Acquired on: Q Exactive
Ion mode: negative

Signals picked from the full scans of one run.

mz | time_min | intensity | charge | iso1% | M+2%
179.055 | 4.11 | 1.9e5 | - | - | -
88.988 | 4.11 | 7.1e4 | - | - | -
394.966 | 4.11 | 5.7e4 | - | - | -
955.247 | 4.11 | 5.2e4 | - | - | -
548.107 | 4.11 | 5.1e4 | - | - | -
213.186 | 4.11 | 4.9e4 | - | - | -
109.041 | 4.11 | 4.3e4 | - | - | -
291.036 | 4.11 | 4.3e4 | - | - | -
477.101 | 4.13 | 1.1e5 | - | - | -
425.101 | 4.13 | 7.2e4 | - | - | -
304.497 | 4.13 | 5.4e4 | - | - | -
185.082 | 4.13 | 5.1e4 | - | - | -
279.025 | 4.13 | 4.5e4 | - | - | -
430.974 | 4.13 | 4.2e4 | - | - | -
713.125 | 4.16 | 1.3e5 | - | - | -
157.015 | 4.16 | 1.1e5 | - | - | -
764.570 | 4.16 | 5.3e4 | - | - | -
101.036 | 4.16 | 4.4e4 | - | - | -
901.175 | 4.18 | 4.9e4 | - | - | -
125.900 | 4.21 | 1.0e5 | - | - | -
160.025 | 4.21 | 4.5e4 | - | - | -
117.014 | 4.23 | 9.3e4 | - | - | -
116.986 | 4.23 | 7.5e4 | - | - | -
89.046 | 4.23 | 7.1e4 | - | - | -
607.095 | 4.23 | 6.5e4 | - | - | -
185.155 | 4.23 | 6.0e4 | - | - | -
265.148 | 4.23 | 5.7e4 | - | - | -
102.976 | 4.23 | 4.9e4 | - | - | -
406.069 | 4.26 | 4.2e5 | - | - | -
365.080 | 4.26 | 2.7e5 | - | - | -
405.049 | 4.26 | 2.5e5 | - | - | -
517.065 | 4.26 | 1.9e5 | - | - | -
89.002 | 4.26 | 9.6e4 | - | - | -
409.028 | 4.26 | 9.4e4 | - | - | -
253.020 | 4.26 | 8.3e4 | - | - | -
613.111 | 4.26 | 7.8e4 | - | - | -
121.041 | 4.26 | 7.2e4 | - | - | -
659.115 | 4.26 | 6.9e4 | - | - | -
418.032 | 4.26 | 6.4e4 | - | - | -
434.063 | 4.26 | 6.4e4 | - | - | -
145.034 | 4.26 | 5.9e4 | - | - | -
637.127 | 4.26 | 5.7e4 | - | - | -
379.036 | 4.26 | 5.5e4 | - | - | -
338.973 | 4.26 | 4.8e4 | - | - | -
343.079 | 4.26 | 4.7e4 | - | - | -
716.529 | 4.26 | 4.6e4 | - | - | -
313.038 | 4.28 | 5.4e5 | - | - | -
467.086 | 4.28 | 5.1e5 | 1 | 14 | -
553.085 | 4.28 | 3.4e5 | 1 | 22 | -
375.039 | 4.28 | 3.3e5 | 1 | 15 | -
335.080 | 4.28 | 3.1e5 | 1 | 9 | -
435.060 | 4.28 | 2.8e5 | - | - | -
419.028 | 4.28 | 2.5e5 | - | - | -
376.058 | 4.28 | 2.2e5 | - | - | -
373.023 | 4.28 | 1.2e5 | - | - | -
291.053 | 4.28 | 8.0e4 | - | - | -
655.137 | 4.28 | 7.4e4 | - | - | -
334.083 | 4.28 | 6.6e4 | - | - | -
597.077 | 4.28 | 5.1e4 | - | - | -
450.108 | 4.28 | 4.6e4 | - | - | -
462.070 | 4.28 | 4.6e4 | - | - | -
380.020 | 4.28 | 4.4e5 | 1 | 21 | -
312.042 | 4.28 | 1.7e5 | - | - | -
117.015 | 4.28 | 1.6e5 | - | - | -
466.089 | 4.28 | 1.4e5 | - | - | -
552.089 | 4.28 | 1.0e5 | - | - | -
115.071 | 4.28 | 9.6e4 | - | - | -
227.020 | 4.28 | 9.5e4 | - | - | -
699.129 | 4.28 | 9.1e4 | - | - | -
516.068 | 4.28 | 7.4e4 | - | - | -
404.053 | 4.28 | 6.5e4 | - | - | -
681.098 | 4.28 | 6.3e4 | - | - | -
436.042 | 4.28 | 6.2e4 | - | - | -
254.031 | 4.28 | 5.7e4 | - | - | -
83.025 | 4.28 | 5.3e4 | - | - | -
698.133 | 4.28 | 5.0e4 | - | - | -
219.107 | 4.31 | 8.5e4 | - | - | -
176.029 | 4.31 | 8.4e4 | - | - | -
269.031 | 4.31 | 7.6e4 | - | - | -
75.026 | 4.31 | 5.8e4 | - | - | -
142.051 | 4.31 | 4.6e4 | - | - | -
74.001 | 4.33 | 1.7e5 | - | - | -
374.042 | 4.33 | 1.0e5 | - | - | -
314.041 | 4.33 | 8.4e4 | - | - | -
151.004 | 4.33 | 7.7e4 | - | - | -
221.119 | 4.33 | 5.6e4 | - | - | -
350.063 | 4.33 | 4.5e4 | - | - | -
695.115 | 4.33 | 4.5e4 | - | - | -
418.068 | 4.35 | 8.6e4 | - | - | -
388.021 | 4.36 | 2.2e5 | - | - | -
152.981 | 4.36 | 8.5e4 | - | - | -
194.869 | 4.36 | 7.8e4 | - | - | -
171.067 | 4.36 | 5.9e4 | - | - | -
822.583 | 4.36 | 5.7e4 | - | - | -
844.578 | 4.36 | 5.2e4 | - | - | -
110.976 | 4.38 | 1.5e5 | - | - | -
210.987 | 4.38 | 1.4e5 | - | - | -
72.017 | 4.38 | 1.2e5 | - | - | -
221.019 | 4.38 | 1.1e5 | - | - | -
393.085 | 4.38 | 1.0e5 | - | - | -
454.061 | 4.38 | 9.9e4 | - | - | -
439.079 | 4.38 | 8.6e4 | - | - | -
203.037 | 4.38 | 8.0e4 | - | - | -
564.090 | 4.38 | 6.4e4 | - | - | -
275.058 | 4.38 | 6.0e4 | - | - | -
566.091 | 4.38 | 5.7e4 | - | - | -
521.096 | 4.38 | 5.7e4 | - | - | -
420.033 | 4.38 | 5.7e4 | - | - | -
101.036 | 4.38 | 5.3e4 | - | - | -
465.069 | 4.38 | 4.8e4 | - | - | -
436.079 | 4.40 | 4.6e5 | - | - | -
445.074 | 4.40 | 3.8e5 | - | - | -
412.046 | 4.40 | 3.7e5 | 1 | 37 | -
334.019 | 4.40 | 1.3e5 | - | - | -
449.075 | 4.40 | 7.9e4 | - | - | -
145.010 | 4.40 | 7.0e4 | - | - | -
382.035 | 4.40 | 6.2e4 | - | - | -
107.934 | 4.40 | 6.0e4 | - | - | -
659.115 | 4.40 | 5.3e4 | - | - | -
102.020 | 4.40 | 4.4e4 | - | - | -
125.900 | 4.43 | 1.2e5 | - | - | -
722.517 | 4.43 | 7.4e4 | - | - | -
169.015 | 4.43 | 7.1e4 | - | - | -
143.035 | 4.43 | 6.5e4 | - | - | -
409.102 | 4.43 | 4.3e4 | - | - | -
243.051 | 4.45 | 2.2e5 | - | - | -
165.075 | 4.45 | 2.0e5 | - | - | -
119.024 | 4.45 | 1.9e5 | - | - | -
886.559 | 4.45 | 8.9e4 | - | - | -
303.054 | 4.45 | 8.8e4 | - | - | -
96.978 | 4.45 | 8.8e4 | - | - | -
361.040 | 4.45 | 5.5e4 | - | - | -
481.024 | 4.47 | 9.1e4 | - | - | -
751.554 | 4.48 | 8.6e4 | - | - | -
147.045 | 4.48 | 7.7e4 | - | - | -
157.051 | 4.48 | 7.4e4 | - | - | -
121.041 | 4.48 | 5.4e4 | - | - | -
202.012 | 4.48 | 5.3e4 | - | - | -
205.160 | 4.48 | 5.1e4 | - | - | -
404.089 | 4.48 | 4.5e4 | - | - | -
365.054 | 4.50 | 4.3e5 | 1 | 13 | -
419.065 | 4.50 | 4.1e5 | - | - | -
408.097 | 4.50 | 3.9e5 | - | - | -
381.032 | 4.50 | 3.3e5 | - | - | -
477.053 | 4.50 | 3.2e5 | 1 | 21 | -
885.557 | 4.50 | 1.8e5 | - | - | -
378.074 | 4.50 | 1.7e5 | - | - | -
433.025 | 4.50 | 1.7e5 | 1 | 27 | -
243.013 | 4.50 | 1.7e5 | - | - | -
481.101 | 4.50 | 1.7e5 | - | - | -
117.015 | 4.50 | 1.5e5 | - | - | -
469.118 | 4.50 | 1.4e5 | - | - | -
89.028 | 4.50 | 1.4e5 | - | - | -
306.089 | 4.50 | 1.3e5 | - | - | -
288.045 | 4.50 | 1.0e5 | - | - | -
335.063 | 4.50 | 9.6e4 | - | - | -
288.976 | 4.50 | 8.4e4 | - | - | -
330.028 | 4.50 | 8.3e4 | - | - | -
175.042 | 4.50 | 8.0e4 | - | - | -
506.105 | 4.50 | 7.2e4 | - | - | -
243.081 | 4.50 | 7.1e4 | - | - | -
599.093 | 4.50 | 7.0e4 | - | - | -
242.031 | 4.50 | 6.5e4 | - | - | -
980.613 | 4.50 | 6.3e4 | - | - | -
156.030 | 4.50 | 5.9e4 | - | - | -
819.563 | 4.50 | 5.5e4 | - | - | -
518.068 | 4.50 | 5.2e4 | - | - | -
238.979 | 4.50 | 5.2e4 | - | - | -
535.075 | 4.50 | 4.9e4 | - | - | -
392.053 | 4.52 | 1.9e5 | - | - | -
436.055 | 4.52 | 1.9e5 | - | - | -
565.088 | 4.52 | 1.8e5 | - | - | -
407.100 | 4.52 | 1.1e5 | - | - | -
549.090 | 4.52 | 1.1e5 | - | - | -
364.059 | 4.52 | 1.0e5 | - | - | -
487.054 | 4.52 | 9.3e4 | - | - | -
425.058 | 4.52 | 7.7e4 | - | - | -
381.086 | 4.52 | 5.0e4 | - | - | -
480.082 | 4.52 | 4.8e4 | - | - | -
89.022 | 4.53 | 1.5e5 | - | - | -
91.029 | 4.53 | 1.4e5 | - | - | -
156.076 | 4.53 | 7.0e4 | - | - | -
329.013 | 4.53 | 6.3e4 | - | - | -
713.124 | 4.53 | 5.3e4 | - | - | -
344.068 | 4.53 | 5.1e4 | - | - | -
153.031 | 4.53 | 5.0e4 | - | - | -
173.096 | 4.55 | 2.3e5 | - | - | -
72.993 | 4.55 | 2.0e5 | - | - | -
221.019 | 4.55 | 1.2e5 | - | - | -
87.045 | 4.55 | 8.5e4 | - | - | -
764.530 | 4.55 | 4.7e4 | - | - | -
259.059 | 4.55 | 4.7e4 | - | - | -
127.897 | 4.55 | 4.6e4 | - | - | -
261.043 | 4.58 | 5.1e4 | - | - | -
510.083 | 4.60 | 1.1e5 | - | - | -
130.051 | 4.60 | 2.0e5 | - | - | -
432.119 | 4.60 | 1.2e5 | - | - | -
473.036 | 4.60 | 8.0e4 | - | - | -
868.577 | 4.60 | 7.6e4 | - | - | -
171.067 | 4.60 | 4.8e4 | - | - | -
